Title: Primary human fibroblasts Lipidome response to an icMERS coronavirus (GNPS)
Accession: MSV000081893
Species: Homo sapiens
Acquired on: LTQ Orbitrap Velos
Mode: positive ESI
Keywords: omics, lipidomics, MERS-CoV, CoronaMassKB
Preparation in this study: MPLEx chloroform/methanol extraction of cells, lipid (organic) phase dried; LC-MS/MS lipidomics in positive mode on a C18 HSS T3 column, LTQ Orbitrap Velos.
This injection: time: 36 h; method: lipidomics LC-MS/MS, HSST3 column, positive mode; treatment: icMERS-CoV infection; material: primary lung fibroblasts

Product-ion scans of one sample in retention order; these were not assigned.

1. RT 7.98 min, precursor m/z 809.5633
m/e          Relative
-------------------------
791.5714     100
434.2612     81
777.6759     42
376.3563     34
751.2915     32
432.9762     31
749.4617     30
745.5576     28
774.5433     28
416.2903     22
765.7582     22
377.3954     18
667.5366     16
711.4620     15

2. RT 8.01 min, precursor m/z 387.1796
m/e          Relative
-------------------------
105.0686     100
281.0767     69
263.0939     27
127.0021     19
265.1425     16
119.0480     7
233.0867     7
245.0714     7
369.2054     6
145.0130     6
97.0561      4
203.0987     3
281.7003     3
137.0284     3

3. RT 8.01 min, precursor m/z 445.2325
m/e          Relative
-------------------------
429.1574     100
341.1955     28
428.4713     23
427.4304     13
426.3379     11
431.4160     10
385.4215     10
413.1801     9
197.1593     8
227.1552     7
401.3661     7
377.3191     5
297.2540     5
150.1598     5

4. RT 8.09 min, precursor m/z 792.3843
m/e          Relative
-------------------------
227.1634     100
171.1372     13
103.0389     10
241.1792     10
133.0858     7
253.1789     5
271.1905     4
666.4106     3
645.5648     3
714.1140     2
106.8945     2
378.1004     2
398.2582     2
714.3405     2

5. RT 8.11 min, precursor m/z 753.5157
m/e          Relative
-------------------------
377.2616     100
376.2589     81
378.2645     61
449.4375     6
302.1819     6
451.1703     6
512.5516     6
256.8089     5
279.2502     5
307.3181     5
658.4761     5
139.9624     5
302.1003     5
104.0261     5

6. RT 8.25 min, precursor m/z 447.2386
m/e          Relative
-------------------------
289.1514     100
431.1375     86
429.3296     76
388.2565     67
430.3560     46
387.3036     36
389.3594     32
415.3788     27
371.3069     20
345.3356     17
311.1854     14
307.3306     14
353.2785     14
181.0486     13

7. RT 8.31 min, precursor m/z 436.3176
m/e          Relative
-------------------------
377.2609     100
376.2570     22
202.1068     8
102.0912     7
378.2650     6
430.4812     3
172.8034     3
166.9811     3
390.1841     3
180.1235     3
331.2851     3

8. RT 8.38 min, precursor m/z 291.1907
m/e          Relative
-------------------------
273.2043     100
209.1778     67
274.2140     53
231.2695     16
263.2493     15
149.0724     15
255.2379     15
218.1645     14
235.2310     14
245.2929     14
169.2079     12
233.1970     12
249.2928     9
163.1588     8

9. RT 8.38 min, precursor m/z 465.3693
m/e          Relative
-------------------------
102.0907     100
376.2485     96
302.1740     88
149.0589     68
90.1185      67
123.1169     65
377.2644     57
260.1129     54
363.3582     49
313.3833     49
203.7747     42
325.9241     41

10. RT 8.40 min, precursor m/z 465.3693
m/e          Relative
-------------------------
378.3364     100
377.4500     70
376.4018     46
447.3256     32
335.2967     29
405.3857     14
407.3555     13
433.2959     12
352.2963     10
446.3658     8
363.2656     7
409.2971     6
429.4161     6
348.2733     6

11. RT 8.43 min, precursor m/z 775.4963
m/e          Relative
-------------------------
399.2434     100
398.2399     62
400.2461     56
171.1374     6
172.1407     2

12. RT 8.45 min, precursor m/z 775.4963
m/e          Relative
-------------------------
399.2462     100
400.2182     58
398.2571     53
758.5258     4
